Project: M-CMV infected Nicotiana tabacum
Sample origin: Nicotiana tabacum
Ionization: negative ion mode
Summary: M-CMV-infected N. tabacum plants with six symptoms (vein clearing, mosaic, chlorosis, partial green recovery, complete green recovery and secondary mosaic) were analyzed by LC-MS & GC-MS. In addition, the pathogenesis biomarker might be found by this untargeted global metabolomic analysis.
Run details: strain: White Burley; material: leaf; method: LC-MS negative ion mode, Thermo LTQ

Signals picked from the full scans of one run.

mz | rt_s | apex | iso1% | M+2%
327.0 | 72 | 7.3e2 | - | -
226.0 | 73 | 2.6e3 | - | -
285.9 | 73 | 1.1e3 | - | -
329.2 | 73 | 9.1e2 | - | -
86.3 | 75 | 1.9e3 | - | -
242.0 | 75 | 4.8e3 | - | -
380.1 | 75 | 7.3e2 | - | -
433.1 | 76 | 9.5e2 | 41 | -
216.2 | 76 | 8.3e2 | - | -
173.1 | 77 | 3.3e3 | - | -
459.0 | 77 | 2.8e3 | 24 | -
373.2 | 77 | 1.4e3 | - | -
665.2 | 77 | 6.5e2 | 41 | -
396.4 | 77 | 6.1e2 | - | -
222.1 | 77 | 2.4e3 | - | -
216.9 | 77 | 1.8e3 | - | -
206.4 | 77 | 1.4e3 | - | -
108.1 | 77 | 1.1e3 | - | -
208.1 | 78 | 3.3e3 | - | -
236.6 | 79 | 3.1e3 | 16 | -
462.2 | 79 | 1.1e3 | 46 | -
281.4 | 79 | 6.7e2 | - | -
170.1 | 79 | 2.1e3 | - | -
353.2 | 79 | 1.3e3 | - | -
361.1 | 80 | 4.8e3 | 19 | 6
142.1 | 80 | 2.4e3 | - | -
328.3 | 80 | 1.9e3 | - | -
285.1 | 80 | 1.8e3 | - | -
501.3 | 80 | 1.4e3 | 34 | -
611.2 | 80 | 6.7e2 | - | -
311.2 | 81 | 1.8e3 | 22 | -
385.1 | 81 | 8.6e2 | - | -
470.2 | 81 | 8.2e2 | - | -
358.1 | 81 | 1.2e3 | - | -
234.2 | 82 | 1.8e3 | - | -
509.3 | 82 | 1.2e3 | 41 | -
433.3 | 82 | 9.6e2 | 16 | -
526.0 | 82 | 6.0e2 | - | -
305.0 | 82 | 2.0e3 | - | -
327.0 | 82 | 1.9e3 | - | -
299.0 | 82 | 1.5e3 | - | -
286.9 | 82 | 1.2e3 | - | -
401.2 | 82 | 8.8e2 | - | -
533.1 | 82 | 5.9e2 | 52 | -
399.1 | 83 | 2.4e3 | - | -
251.0 | 83 | 2.1e3 | - | -
415.1 | 83 | 1.2e3 | - | -
589.1 | 83 | 6.3e2 | - | -
549.2 | 83 | 6.1e2 | - | -
205.0 | 83 | 2.5e3 | - | -
267.0 | 83 | 2.0e3 | - | -
264.3 | 83 | 1.6e3 | - | -
236.3 | 83 | 1.5e3 | - | -
423.2 | 83 | 1.2e3 | 24 | -
309.1 | 83 | 1.2e3 | - | -
381.2 | 83 | 1.0e3 | - | -
408.2 | 83 | 9.8e2 | - | -
366.3 | 83 | 7.9e2 | 28 | -
319.3 | 83 | 7.9e2 | - | -
497.3 | 83 | 7.6e2 | 33 | -
304.2 | 83 | 7.3e2 | - | -
374.2 | 83 | 6.9e2 | - | -
419.2 | 83 | 6.7e2 | 30 | -
350.4 | 83 | 6.2e2 | - | -
215.0 | 84 | 2.7e3 | - | -
344.1 | 84 | 1.3e3 | - | -
313.1 | 84 | 1.2e3 | - | -
345.2 | 84 | 7.9e2 | - | -
320.2 | 84 | 7.9e2 | - | -
190.1 | 84 | 7.8e2 | - | -
513.4 | 84 | 6.1e2 | - | -
727.1 | 85 | 1.2e3 | 55 | 25
439.3 | 85 | 7.4e2 | - | -
324.2 | 85 | 7.3e2 | - | -
273.1 | 85 | 6.4e2 | - | -
204.4 | 85 | 6.3e2 | - | -
192.8 | 85 | 4.3e3 | - | -
192.0 | 85 | 3.0e3 | - | -
355.1 | 85 | 2.8e3 | 21 | -
325.1 | 85 | 1.8e3 | 24 | -
323.2 | 85 | 1.7e3 | - | -
235.0 | 85 | 1.3e3 | - | -
359.0 | 85 | 1.2e3 | - | -
240.1 | 85 | 1.1e3 | - | -
315.1 | 86 | 3.8e3 | - | -
254.1 | 86 | 3.5e3 | - | -
302.0 | 86 | 1.3e3 | - | -
277.1 | 86 | 1.1e3 | - | -
514.3 | 86 | 7.5e2 | - | -
300.2 | 86 | 7.1e2 | - | -
274.1 | 86 | 5.8e2 | - | -
336.7 | 86 | 9.5e2 | - | -
259.1 | 86 | 6.3e2 | - | -
293.2 | 86 | 3.4e3 | 20 | -
421.2 | 86 | 2.0e3 | 26 | -
382.3 | 86 | 1.3e3 | - | -
210.0 | 86 | 1.2e3 | - | -
665.1 | 87 | 1.1e3 | 27 | -
292.4 | 87 | 6.7e2 | - | -
343.1 | 87 | 2.0e3 | - | -
